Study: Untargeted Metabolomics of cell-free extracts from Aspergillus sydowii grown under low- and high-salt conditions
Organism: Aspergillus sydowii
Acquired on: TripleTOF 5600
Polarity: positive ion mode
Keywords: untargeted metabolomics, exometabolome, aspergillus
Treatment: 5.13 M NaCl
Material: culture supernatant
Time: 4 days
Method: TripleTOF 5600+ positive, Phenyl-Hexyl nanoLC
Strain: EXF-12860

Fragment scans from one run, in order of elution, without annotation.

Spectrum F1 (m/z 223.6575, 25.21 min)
56.965[13]
97.991[10]
109.104[6]
138.970[18]
139.045[7]
141.934[6]
149.022[12]
153.964[6]
162.115[66]
171.118[18]
177.050[6]
182.964[100]
184.973[4]
185.995[5]
193.195[9]
200.971[8]
207.028[27]
208.032[62]

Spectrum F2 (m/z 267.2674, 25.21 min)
57.074[11]
67.054[16]
69.066[12]
71.086[21]
81.070[20]
83.083[16]
95.089[45]
97.103[14]
109.102[21]
111.118[34]
123.118[39]
137.128[41]
165.087[19]
221.100[39]
221.158[13]
249.148[28]
249.251[21]
267.263[100]

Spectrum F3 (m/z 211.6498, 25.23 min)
56.965[45]
57.072[13]
59.050[72]
71.086[75]
115.002[55]
162.118[60]
171.119[33]
191.134[100]
191.145[47]

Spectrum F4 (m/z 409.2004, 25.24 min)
57.071[9]
100.076[19]
156.137[100]
172.116[2]

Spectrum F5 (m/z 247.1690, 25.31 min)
57.072[41]
61.030[21]
71.085[30]
85.103[39]
89.061[88]
99.119[26]
113.134[38]
145.015[24]
155.088[24]
189.164[46]
201.115[20]
205.074[51]
206.145[91]
219.174[34]
229.096[44]
229.193[67]
229.209[24]
247.169[100]

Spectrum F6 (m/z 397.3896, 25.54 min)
60.057[100]
172.983[11]
174.999[15]
197.068[8]
226.072[8]
285.279[9]
303.299[19]
309.209[22]
315.167[53]
321.318[20]
323.245[7]
338.191[10]
338.337[83]
338.361[15]
339.344[23]
356.162[8]
356.194[31]
379.319[8]

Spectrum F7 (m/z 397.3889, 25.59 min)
60.057[100]
86.116[5]
175.008[7]
303.289[12]
303.330[12]
315.161[27]
315.182[5]
321.316[16]
323.225[21]
338.348[87]
338.362[18]
338.372[5]
339.349[16]

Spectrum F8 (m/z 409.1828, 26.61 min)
57.072[3]
116.052[17]
156.138[2]
172.115[100]
204.088[29]

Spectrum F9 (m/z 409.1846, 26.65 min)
57.072[3]
116.053[18]
172.116[100]
204.087[29]

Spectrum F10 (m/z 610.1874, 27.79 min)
147.064[3]
221.085[17]
266.999[16]
281.052[18]
326.969[4]
355.071[100]
371.110[2]
400.983[10]
415.038[8]
489.064[3]
610.190[6]

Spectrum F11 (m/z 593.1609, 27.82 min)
73.048[4]
147.065[3]
221.081[12]
265.023[3]
266.999[40]
281.049[18]
326.964[4]
339.035[3]
355.073[100]
371.095[5]
400.985[10]
401.009[3]
415.037[7]
489.070[3]

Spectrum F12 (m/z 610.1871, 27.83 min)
147.065[3]
221.083[17]
267.000[16]
281.051[19]
326.965[3]
341.016[2]
355.071[100]
400.985[10]
415.030[7]
489.056[4]
610.180[7]

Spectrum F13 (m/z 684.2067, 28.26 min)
147.067[6]
207.032[11]
221.084[17]
266.997[8]
281.053[14]
295.100[4]
339.947[2]
341.018[100]
355.068[55]
400.981[9]
401.004[3]
429.092[81]
445.134[2]
474.995[3]
489.050[2]
489.066[2]

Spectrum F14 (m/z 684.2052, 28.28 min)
73.048[2]
147.065[5]
207.032[11]
221.086[20]
223.067[2]
225.045[2]
266.999[8]
281.052[16]
295.102[3]
324.985[2]
341.020[100]
355.073[53]
359.030[4]
400.984[12]
429.092[89]
475.026[2]
489.064[3]
684.210[10]

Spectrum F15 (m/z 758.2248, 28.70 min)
147.065[14]
207.031[11]
221.084[17]
266.995[9]
281.053[100]
295.107[4]
299.057[5]
326.966[12]
341.022[49]
355.071[23]
359.040[6]
400.966[6]
415.034[24]
415.054[11]
429.088[24]
475.007[5]
503.086[4]
503.116[11]
